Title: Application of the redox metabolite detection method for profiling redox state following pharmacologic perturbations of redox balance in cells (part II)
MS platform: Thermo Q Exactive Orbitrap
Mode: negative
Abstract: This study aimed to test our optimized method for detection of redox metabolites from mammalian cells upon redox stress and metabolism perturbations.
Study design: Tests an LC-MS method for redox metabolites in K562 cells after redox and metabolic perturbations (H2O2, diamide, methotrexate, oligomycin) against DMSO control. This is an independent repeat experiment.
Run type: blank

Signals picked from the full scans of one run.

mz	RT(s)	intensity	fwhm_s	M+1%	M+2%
314.886	1178	1.6e4	14	-	-
163.077	1178	1.3e4	22	-	-
211.134	1180	2.2e4	20	-	-
356.886	1180	2.2e4	8	-	-
143.035	1180	2.1e4	33	-	-
236.174	1180	1.3e4	20	-	-
192.920	1183	2.1e4	18	-	-
74.025	1183	1.9e4	70	-	-
145.087	1183	1.4e4	15	-	-
522.805	1183	1.3e4	7	-	-
114.056	1185	2.2e4	26	-	-
158.976	1185	2.0e4	35	-	-
83.014	1185	1.8e4	37	-	-
482.825	1185	1.7e4	17	-	-
201.113	1185	1.7e4	18	-	-
96.009	1185	1.6e4	13	-	-
300.929	1185	1.3e4	7	-	-
160.910	1185	1.3e4	9	-	-
251.165	1185	1.3e4	15	-	-
340.897	1187	3.0e4	15	-	-
131.071	1187	2.0e4	15	-	-
187.061	1187	1.9e4	18	-	-
174.966	1187	1.7e4	15	-	-
123.009	1187	1.6e4	24	-	-
417.976	1187	1.4e4	18	-	-
295.138	1187	1.3e4	9	-	-
112.986	1189	2.2e4	42	-	-
141.966	1189	1.9e4	48	-	-
117.056	1189	1.9e4	33	-	-
159.103	1189	1.8e4	46	-	-
113.036	1189	1.7e4	15	-	-
282.252	1189	1.7e4	18	-	-
132.984	1189	1.4e4	15	-	-
348.875	1189	1.3e4	8	-	-
370.861	1189	1.3e4	11	-	-
353.896	1191	1.9e4	12	-	-
72.993	1191	1.6e4	22	-	-
362.855	1191	1.5e4	17	-	-
276.914	1191	1.5e4	9	-	-
127.004	1191	1.5e4	20	-	-
